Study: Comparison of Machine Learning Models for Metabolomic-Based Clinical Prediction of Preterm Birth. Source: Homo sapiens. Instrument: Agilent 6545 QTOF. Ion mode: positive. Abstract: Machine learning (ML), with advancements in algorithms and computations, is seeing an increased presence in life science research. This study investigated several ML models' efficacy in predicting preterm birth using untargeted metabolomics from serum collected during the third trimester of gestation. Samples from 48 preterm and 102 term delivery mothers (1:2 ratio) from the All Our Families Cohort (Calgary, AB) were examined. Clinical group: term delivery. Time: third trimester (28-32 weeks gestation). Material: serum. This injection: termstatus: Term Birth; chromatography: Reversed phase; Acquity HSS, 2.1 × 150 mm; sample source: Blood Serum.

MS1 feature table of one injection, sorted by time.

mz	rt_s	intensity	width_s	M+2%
333.150	252	2.5e3	4	-
550.259	252	7.2e2	3	-
291.167	252	1.2e3	5	-
114.128	252	9.5e2	4	-
345.179	252	6.8e2	4	-
372.498	253	8.1e2	4	-
197.115	253	8.3e2	5	-
213.012	253	5.3e2	3	-
227.150	253	3.4e3	3	-
193.143	253	1.9e3	5	-
350.206	253	5.5e2	4	-
429.169	254	1.0e3	3	-
136.562	254	5.3e2	5	-
626.351	254	3.5e3	19	-
235.094	254	2.1e3	4	-
222.149	254	1.2e3	2	-
123.081	254	8.9e2	5	-
497.272	255	1.7e3	23	-
312.137	255	1.4e3	3	-
625.771	255	1.3e3	3	-
610.319	255	1.2e3	5	-
420.835	255	1.0e3	3	-
778.445	255	9.0e2	7	-
659.360	255	7.4e2	5	-
714.402	255	7.1e2	12	-
269.136	255	6.0e2	4	-
636.762	255	5.1e2	4	-
670.377	255	3.0e3	12	-
402.863	255	2.5e3	3	-
311.886	255	2.0e3	4	-
622.763	255	1.9e3	3	-
287.146	255	1.1e3	4	-
706.395	255	7.8e2	14	-
513.302	255	6.7e2	4	-
633.754	255	5.9e2	3	-
529.731	255	5.6e2	2	-
724.405	255	5.2e2	12	-
797.440	255	5.2e2	17	-
521.749	256	1.5e3	3	-
353.490	256	1.5e3	4	-
229.104	256	1.5e3	13	-
361.152	256	1.1e3	5	-
668.361	256	1.0e3	9	-
278.099	256	8.3e2	5	-
889.513	256	5.5e2	10	-
243.132	256	5.2e2	2	-
477.230	256	5.1e2	4	-
348.150	256	1.2e3	4	-
727.436	256	8.9e2	10	-
686.807	256	2.7e3	3	-
635.351	256	2.3e3	6	-
765.416	256	2.0e3	9	-
723.403	256	1.1e3	11	-
207.063	256	1.1e3	5	-
694.790	256	9.5e2	3	-
468.853	256	6.2e2	3	-
697.797	256	5.9e2	4	-
253.141	256	5.8e2	5	-
463.529	257	2.4e3	3	-
347.899	257	1.9e3	3	-
450.881	257	1.8e3	3	-
434.519	257	1.7e3	4	-
326.141	257	1.0e3	3	-
326.391	257	7.3e2	2	-
654.371	257	5.9e2	10	-
643.291	257	1.5e3	3	-
303.154	257	1.1e3	3	-
421.870	257	9.2e2	3	-
177.052	257	8.8e2	5	-
950.518	257	8.1e2	13	-
179.154	257	7.2e2	4	-
555.313	257	6.5e2	19	-
752.433	257	6.2e2	12	-
162.127	257	5.8e2	4	-
705.393	257	2.1e3	10	-
416.213	257	8.5e2	4	-
651.273	257	6.2e2	4	-
571.308	257	5.4e2	9	-
186.149	258	2.1e3	3	-
364.222	258	1.0e3	14	-
768.848	258	9.0e2	4	-
712.387	258	5.3e2	10	-
314.216	258	1.5e3	3	-
208.094	258	1.3e3	3	-
297.190	258	5.4e2	4	-
737.419	258	3.0e3	14	-
266.174	258	1.6e3	3	-
273.130	258	1.1e3	3	-
372.220	258	6.5e2	8	-
267.178	258	6.5e2	5	-
513.268	258	5.4e2	14	-
238.180	259	3.2e3	4	-
552.314	259	1.5e3	6	-
191.068	259	1.4e3	5	-
194.115	259	8.9e2	3	-
782.448	259	8.6e2	17	-
187.096	259	8.5e2	4	-
441.738	259	5.9e2	14	-
922.524	259	2.8e3	7	13
574.357	259	6.9e2	3	-
825.469	259	6.3e2	16	-
170.096	259	5.8e2	5	-
432.279	259	3.0e3	3	-
267.120	259	2.2e3	4	-
254.174	259	1.3e3	3	-
419.756	259	1.0e3	11	-
400.219	259	9.8e2	18	-
430.747	259	6.0e2	13	-
498.275	259	5.5e2	24	-
224.126	259	5.3e2	7	-
169.085	260	7.1e2	8	-
456.247	260	1.3e3	3	-
386.204	260	9.4e2	5	-
196.050	260	8.4e2	4	-
781.444	261	2.3e3	14	-
174.068	261	2.3e3	3	-
125.071	261	9.0e2	3	-
766.302	261	8.3e2	4	-
176.065	261	7.4e2	3	-
506.861	261	6.5e2	4	-
209.078	261	1.8e3	9	-
251.125	261	1.4e3	4	-
496.549	261	1.3e3	3	-
763.293	261	1.0e3	4	-
165.102	261	8.8e2	3	-
760.288	261	7.1e2	3	-
214.106	261	5.7e2	3	-
376.907	261	3.5e3	3	-
752.303	261	3.3e3	3	-
755.311	261	2.4e3	3	-
876.484	261	1.7e3	11	-
380.649	261	1.1e3	4	-
779.432	261	9.1e2	14	-
834.471	261	8.0e2	14	-
380.900	261	7.3e2	4	-
507.195	262	2.0e3	3	-
263.089	262	7.9e2	4	-
273.095	262	6.6e2	4	-
774.284	262	6.4e2	3	-
514.521	262	6.2e2	3	-
771.277	262	7.5e2	3	-
247.141	262	6.7e2	3	-
420.258	262	6.2e2	15	-
196.094	262	1.6e3	5	-
583.310	262	8.8e2	6	-
987.561	262	6.7e2	32	-
241.104	263	1.9e3	4	-
139.075	263	1.5e3	6	-
248.125	263	9.0e2	3	-
557.293	263	7.7e2	16	-
333.151	263	7.1e2	3	-
166.122	264	3.3e3	3	-
303.141	264	3.3e3	7	-
816.460	264	1.1e3	13	-
239.088	264	2.0e3	8	-
721.388	264	8.1e2	5	-
427.754	264	6.8e2	11	-
293.084	264	6.5e2	3	-
446.257	264	6.4e2	4	-
456.262	264	5.7e2	3	-
240.121	264	5.5e2	5	-
477.306	264	3.6e3	9	-
235.070	264	7.9e2	3	-
473.196	264	6.2e2	3	-
506.277	264	1.1e3	12	-
620.340	264	7.5e2	18	-
150.091	264	7.2e2	3	-
330.227	264	5.5e2	4	-
377.176	265	1.3e3	4	-
521.256	265	5.9e2	4	-
609.789	265	7.2e2	3	-
109.101	265	5.8e2	5	-
528.289	265	5.6e2	13	-
230.085	265	5.5e2	4	-
223.094	266	3.3e3	5	-
739.329	266	9.6e2	4	-
252.066	266	8.7e2	3	-
183.101	266	7.2e2	7	-
69.070	266	6.4e2	3	-
300.179	266	5.3e2	4	-
111.117	266	3.2e3	3	-
303.166	266	6.8e2	13	-
231.090	266	6.3e2	3	-
760.335	266	5.8e2	2	-
112.028	266	5.3e2	7	-
225.074	266	2.7e3	4	-
663.382	266	9.9e2	6	-
169.120	266	7.2e2	4	-
394.166	266	5.3e2	3	-
989.565	267	3.4e3	13	14
253.104	267	1.7e3	8	-
497.773	267	9.3e2	9	-
749.382	267	3.6e3	3	10
746.419	267	1.4e3	9	-
486.281	267	8.9e2	13	-
248.125	267	8.3e2	4	-
471.223	267	8.1e2	3	-
263.116	267	6.5e2	3	-
506.779	267	6.4e2	13	-
475.290	267	1.3e3	11	-
